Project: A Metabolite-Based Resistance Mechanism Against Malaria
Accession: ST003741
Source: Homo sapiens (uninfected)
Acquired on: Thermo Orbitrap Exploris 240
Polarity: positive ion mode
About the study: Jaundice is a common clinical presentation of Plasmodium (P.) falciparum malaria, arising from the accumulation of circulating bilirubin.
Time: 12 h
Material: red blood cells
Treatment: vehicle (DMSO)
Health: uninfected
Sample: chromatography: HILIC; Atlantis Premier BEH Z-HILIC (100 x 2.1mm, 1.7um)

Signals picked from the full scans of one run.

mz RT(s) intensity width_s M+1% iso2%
241.146 450 7.0e4 13 - -
426.821 450 5.4e4 5 - -
266.151 450 4.8e4 11 - -
233.078 451 4.0e5 7 11 8
202.143 451 3.5e5 8 9 -
140.995 451 3.2e5 4 - -
203.223 451 2.9e5 7 9 -
85.028 451 1.9e5 5 - -
189.052 451 1.2e5 8 - -
368.219 451 1.1e5 10 27 -
284.029 451 8.3e4 4 - -
357.240 451 7.6e4 9 - -
415.281 451 6.4e4 13 - -
315.156 451 5.4e4 9 - -
201.065 451 4.9e4 4 - -
277.104 452 4.3e5 11 15 8
188.101 452 4.2e5 7 - -
190.143 452 4.2e5 6 9 -
321.130 452 1.5e5 14 16 -
165.054 452 1.4e5 8 - -
203.139 452 1.2e5 6 - -
171.074 452 5.4e4 7 - -
136.075 452 5.3e4 8 - -
489.318 452 5.0e4 11 - -
425.915 453 1.0e5 13 - -
156.042 453 9.1e4 9 - -
347.183 453 6.6e4 12 - -
289.141 453 6.3e4 7 - -
363.071 453 5.5e4 5 - -
401.266 453 5.3e4 9 - -
231.099 453 4.8e4 7 - -
473.323 453 4.7e4 25 - -
257.993 454 4.4e5 12 10 -
459.307 454 6.7e4 10 - -
302.987 455 5.1e4 6 - -
60.304 456 9.6e4 5 - -
445.292 456 5.8e4 13 - -
124.928 457 7.1e4 4 - -
290.835 458 1.6e5 4 - -
503.334 458 5.3e4 25 - -
278.966 459 6.7e4 4 - -
365.157 459 6.3e4 14 - -
300.084 459 4.3e5 4 - -
122.922 459 3.0e5 6 - -
338.040 459 1.8e5 4 - -
81.988 459 1.8e5 7 - -
190.912 459 1.1e5 35 - -
292.833 459 1.0e5 12 - -
264.013 459 9.8e4 13 - -
341.954 459 8.7e4 12 - -
509.876 459 7.1e4 11 - -
122.919 459 5.8e4 12 - -
881.574 461 1.2e5 11 - -
450.738 461 5.9e4 24 - -
182.057 462 2.5e5 4 - -
144.102 462 2.0e5 4 - -
276.871 462 1.0e5 31 - -
753.633 462 7.2e4 10 - -
274.873 463 4.6e5 33 - -
210.882 463 3.7e5 12 - -
290.855 463 3.7e5 10 - -
214.084 463 3.0e5 5 - -
112.896 463 2.6e5 16 - -
358.834 463 2.1e5 30 - -
206.891 463 1.6e5 10 - -
206.894 463 6.7e4 9 - -
880.075 463 6.5e4 7 80 41
374.822 463 4.8e4 10 - -
280.818 464 1.9e5 15 - -
836.594 464 1.4e5 12 - -
292.836 464 8.6e4 6 - -
114.893 464 8.0e4 19 - -
800.609 464 6.8e4 7 - -
364.779 464 6.4e4 12 - -
60.303 464 5.5e4 7 - -
795.115 464 4.9e4 7 - -
60.304 465 4.4e5 8 - -
378.804 465 4.0e5 10 - -
798.610 465 3.2e5 10 - -
122.922 465 3.1e5 6 - -
60.526 465 1.8e5 8 - -
882.571 465 1.8e5 10 14 15
837.593 465 1.7e5 12 82 49
69.633 465 1.6e5 7 - -
797.614 465 1.6e5 8 - -
292.834 465 1.2e5 9 - -
72.712 465 1.1e5 11 - -
282.816 465 1.0e5 19 - -
448.740 465 8.5e4 14 - -
532.701 465 8.2e4 12 - -
444.793 465 7.7e4 21 - -
69.855 465 6.5e4 7 - -
754.632 465 6.5e4 8 53 -
78.962 465 6.1e4 7 - -
714.649 466 5.1e5 9 11 20
81.988 466 2.4e5 7 - -
126.921 466 2.0e5 13 - -
124.928 466 1.8e5 5 - -
166.950 466 6.6e4 15 - -
125.926 466 6.6e4 12 - -
752.633 466 6.2e4 9 - -
380.802 466 5.1e4 8 - -
124.919 466 5.1e4 12 - -
122.928 467 1.8e5 7 - -
122.929 467 8.2e4 7 - -
214.084 471 1.9e5 7 12 9
355.814 471 8.9e4 35 - -
528.754 471 7.3e4 21 - -
132.102 472 4.4e5 82 - -
277.104 472 4.2e5 22 - -
526.757 472 1.9e5 29 - -
156.042 472 1.2e5 27 - -
610.718 472 1.1e5 8 - -
694.679 472 8.1e4 8 - -
289.141 472 8.1e4 13 - -
612.716 472 6.0e4 21 - -
360.832 472 5.9e4 28 - -
203.139 472 5.7e4 6 - -
233.078 472 4.2e5 20 - -
442.795 472 1.9e5 30 - -
354.816 472 6.9e4 33 - -
357.240 472 6.4e4 18 22 -
279.110 472 5.2e4 11 - -
162.107 472 4.9e4 6 - -
190.143 473 1.2e5 8 12 -
160.181 473 5.4e4 29 - -
166.086 474 5.2e4 23 - -
510.783 474 5.0e4 15 - -
147.168 474 4.7e4 29 - -
90.055 475 2.0e5 59 - -
103.039 475 9.5e4 7 - -
271.853 475 6.9e4 41 - -
182.057 476 2.2e5 10 - -
189.052 476 1.7e5 28 - -
204.226 476 1.2e5 28 - -
202.143 476 1.1e5 15 - -
315.156 476 7.6e4 28 17 -
270.855 476 6.8e4 43 - -
231.099 476 5.2e4 22 - -
230.158 477 1.2e5 14 - -
210.089 477 6.9e4 21 - -
130.086 477 5.4e4 50 - -
104.107 477 5.3e4 31 - -
264.844 478 7.1e4 22 - -
426.821 478 5.9e4 17 - -
118.086 479 4.7e5 12 - -
266.151 479 7.6e4 28 - -
616.176 480 8.4e4 31 41 -
287.080 481 4.8e4 31 - -
258.899 483 8.2e4 24 - -
97.076 484 8.1e4 32 - -
338.842 484 4.9e4 19 - -
115.123 485 2.8e5 27 - -
117.138 485 7.4e4 30 - -
146.117 485 6.9e4 31 - -
190.979 487 5.0e4 29 - -
270.085 488 6.9e4 6 - -
293.063 489 2.8e5 6 11 7
324.077 489 1.7e5 7 12 7
231.170 489 8.1e4 17 - -
144.957 489 7.4e4 28 - -
198.064 489 6.0e4 27 - -
263.082 490 4.9e5 10 - -
260.106 490 1.6e5 11 16 -
186.981 492 1.6e5 28 - -
368.219 493 2.0e5 28 - -
182.058 493 1.1e5 8 - -
118.122 493 4.8e4 31 - -
300.201 494 8.6e4 33 - -
225.126 494 5.7e4 28 - -
214.084 495 2.4e5 7 9 7
103.123 495 6.7e4 27 - -
198.052 495 6.5e4 10 - -
184.985 496 3.8e5 29 7 9
198.110 496 1.3e5 6 - -
64.016 496 1.7e5 25 - -
184.181 496 1.6e5 30 12 -
217.104 496 9.4e4 15 - -
167.013 496 6.3e4 24 - -
438.378 496 5.0e4 29 - -
173.078 496 5.0e4 13 - -
284.206 496 4.7e4 16 - -
194.117 497 5.1e5 4 - -
130.159 497 4.7e5 32 10 -
88.075 497 2.5e5 33 6 -
195.123 497 2.1e5 32 13 -
182.165 497 1.3e5 30 - -
100.112 497 1.2e5 31 - -
96.922 497 9.8e4 5 - -
143.154 497 8.5e4 31 - -
256.175 497 8.4e4 29 - -
210.196 497 7.7e4 30 - -
157.133 497 7.6e4 28 - -
114.893 497 6.9e4 5 - -
156.149 497 6.6e4 23 - -
116.107 497 6.4e4 31 - -
144.138 497 6.2e4 30 - -
159.149 497 5.7e4 28 - -
240.180 497 5.2e4 19 - -
251.185 497 5.0e4 31 - -
113.107 498 3.9e5 40 - -
139.123 498 2.4e5 40 11 -
160.097 498 2.4e5 5 7 -
239.149 498 2.2e5 30 11 -
262.128 498 2.2e5 4 11 -
112.896 498 1.9e5 5 - -
90.091 498 1.3e5 41 - -
114.091 498 1.3e5 30 - -
375.321 498 1.2e5 4 - -
168.069 498 1.2e5 5 - -
188.128 498 1.1e5 30 - -
204.123 498 9.4e4 30 - -
122.081 498 9.0e4 4 - -
393.339 498 8.0e4 3 - -
228.195 498 7.7e4 26 - -
172.133 498 7.4e4 32 - -
261.131 498 7.0e4 13 - -
170.117 498 6.9e4 29 - -
273.138 498 6.6e4 12 19 -
74.098 498 5.3e4 5 - -
344.227 498 4.9e4 29 - -
166.086 498 4.9e4 20 - -
189.123 498 4.9e4 5 - -
174.957 498 4.8e4 8 - -
733.995 499 1.2e5 6 - -
731.998 499 9.8e4 6 - -
735.992 499 9.4e4 6 - -
338.050 501 2.1e5 7 - -
287.044 501 2.1e5 6 - -
179.040 501 1.7e5 7 - -
336.053 501 1.1e5 7 - -
553.058 501 8.6e4 6 - -
552.059 501 8.6e4 6 - -
721.054 501 7.4e4 6 - -
551.061 501 6.4e4 5 - -
181.037 501 5.4e4 6 - -
71.037 501 4.9e4 6 - -
285.047 502 3.1e5 6 - -
283.050 502 1.9e5 6 - -
177.043 502 1.7e5 7 - -
340.047 502 1.6e5 7 - -
707.075 502 1.3e5 6 - -
554.056 502 7.4e4 6 56 33
289.041 502 6.5e4 6 - -
342.044 502 6.5e4 6 - -
718.021 505 1.7e5 4 - -
716.024 505 1.5e5 4 - -
720.018 505 1.3e5 4 - -
722.015 505 8.1e4 3 - -
714.027 505 7.3e4 3 - -
343.005 505 5.6e4 3 - -
288.005 505 5.6e4 3 - -
291.999 505 4.9e4 3 - -
90.976 506 2.5e5 4 - -
256.820 507 3.2e5 4 - -
254.823 507 2.4e5 5 - -
194.117 507 2.4e5 5 - -
372.738 507 2.0e5 4 - -
258.817 507 1.5e5 5 - -
374.735 507 1.4e5 4 - -
96.922 507 1.2e5 6 - -
743.760 507 4.6e4 3 - -
430.696 508 5.0e5 3 - -
432.693 508 4.6e5 3 - -
138.906 508 4.6e5 4 - -
322.811 508 4.2e5 4 - -
326.805 508 3.0e5 4 - -
434.690 508 2.8e5 3 - -
140.903 508 2.5e5 5 - -
488.655 508 2.2e5 3 - -
200.859 508 2.0e5 5 - -
318.773 508 1.9e5 3 - -
105.042 508 1.8e5 4 - -
334.836 509 5.2e5 4 - -
332.839 509 5.2e5 4 - -
468.814 509 5.0e5 4 - -
470.811 509 4.8e5 4 - -
392.795 509 3.7e5 4 - -
460.782 509 3.6e5 4 - -
528.769 509 3.2e5 3 - -
390.798 509 3.1e5 4 - -
458.785 509 2.7e5 4 - -
526.773 509 2.4e5 3 - -
596.757 509 2.2e5 4 - -
594.760 509 2.0e5 4 - -
394.792 509 1.9e5 4 - -
404.821 509 1.8e5 4 - -
664.744 509 1.6e5 4 - -
210.888 509 1.5e5 5 - -
336.834 509 1.5e5 4 - -
305.157 509 1.4e5 6 - -
266.849 509 1.4e5 4 - -
264.852 509 1.4e5 4 - -
121.974 509 1.2e5 5 - -
250.177 509 1.1e5 4 - -
273.167 509 1.0e5 7 - -
331.209 509 8.7e4 6 - -
278.875 509 8.1e4 4 - -
385.292 509 6.3e4 7 - -
389.250 509 5.5e4 16 - -
429.318 509 4.8e4 15 - -
129.138 509 4.8e4 10 - -
536.801 509 4.4e5 4 - -
276.878 509 4.4e5 5 - -
538.798 509 3.4e5 4 - -
604.789 509 3.0e5 5 - -
91.980 509 2.8e5 8 - -
606.785 509 2.7e5 5 - -
150.932 509 2.2e5 5 - -
672.776 509 2.1e5 5 - -
674.773 509 2.0e5 5 - -
346.862 509 2.0e5 4 - -
352.245 509 1.7e5 4 - -
414.849 509 1.7e5 5 - -
132.003 509 1.6e5 8 - -
472.808 509 1.6e5 4 - -
742.760 509 1.5e5 4 - -
540.795 509 1.2e5 4 - -
740.763 509 1.2e5 5 - -
810.747 509 1.0e5 4 - -
194.115 509 1.0e5 14 - -
676.769 509 9.7e4 4 - -
550.824 509 8.9e4 5 - -
732.732 509 8.8e4 4 - -
135.003 509 8.7e4 7 - -
482.837 509 8.6e4 5 - -
618.811 509 7.9e4 4 - -
341.266 509 7.1e4 15 - -
65.013 509 7.0e4 8 - -
443.334 509 6.6e4 6 - -
82.026 509 6.4e4 7 - -
393.297 509 6.1e4 6 - -
734.728 509 5.8e4 4 - -
682.805 510 4.5e5 5 - -
750.792 510 3.6e5 5 11 56
684.801 510 2.5e5 6 13 16
808.750 510 1.3e5 5 - -
824.792 510 7.5e4 6 - -
876.737 510 6.6e4 6 - -
754.786 510 5.5e4 5 - -
891.780 510 5.0e4 6 - -
744.758 510 4.9e4 5 - -
84.081 510 4.7e4 78 - -
828.808 511 4.1e5 6 24 43
818.779 511 2.3e5 6 - -
820.776 511 1.5e5 6 - -
886.766 511 1.3e5 6 - -
888.764 511 9.5e4 5 - -
731.841 511 5.2e4 6 - -
61.874 511 5.1e4 6 - -
838.837 512 4.7e5 6 14 -
226.945 512 2.6e5 7 - -
896.795 512 2.1e5 6 19 27
799.829 512 1.2e5 5 26 -
62.988 512 1.0e5 6 - -
765.835 512 9.9e4 5 - -
867.816 512 9.3e4 6 66 -
146.081 512 5.5e4 58 - -
70.542 512 4.8e4 5 - -
166.085 512 4.7e4 12 - -
794.814 512 4.7e4 6 - -
804.843 513 9.5e4 4 - -
863.800 513 8.7e4 5 - -
833.822 513 8.5e4 6 - -
872.830 514 7.0e4 5 - -
307.892 515 9.5e4 15 - -
349.183 515 4.9e4 12 - -
203.223 516 5.1e5 15 12 -
261.130 516 4.3e5 17 10 -
139.048 516 5.2e4 9 - -
399.308 516 5.2e4 6 - -
217.104 517 4.2e5 12 10 -
250.041 517 2.6e5 6 - -
242.925 517 2.5e5 21 - -
252.038 517 8.9e4 6 - -
299.182 517 6.9e4 12 - -
195.110 517 4.6e4 7 - -
146.165 518 3.7e5 19 8 -
173.078 518 2.5e5 12 11 -
176.128 518 1.9e5 20 10 -
446.887 518 8.7e4 16 - -
229.154 518 5.4e4 21 - -
504.846 518 5.3e4 11 - -
144.102 519 4.4e5 7 7 -
215.125 519 7.7e4 17 - -
306.894 519 6.6e4 20 - -
514.874 519 6.0e4 12 - -
349.891 519 5.0e4 20 - -
72.081 520 2.5e5 19 4 5
241.154 520 1.4e5 22 - -
378.900 520 1.1e5 13 - -
310.912 520 7.2e4 19 - -
436.858 520 6.3e4 12 - -
368.871 520 5.9e4 12 - -
194.117 521 4.3e5 31 - -
130.159 522 4.2e5 19 10 -
232.896 522 1.2e5 15 - -
112.095 522 9.4e4 63 - -
231.170 522 7.4e4 9 - -
103.123 523 7.1e4 19 - -
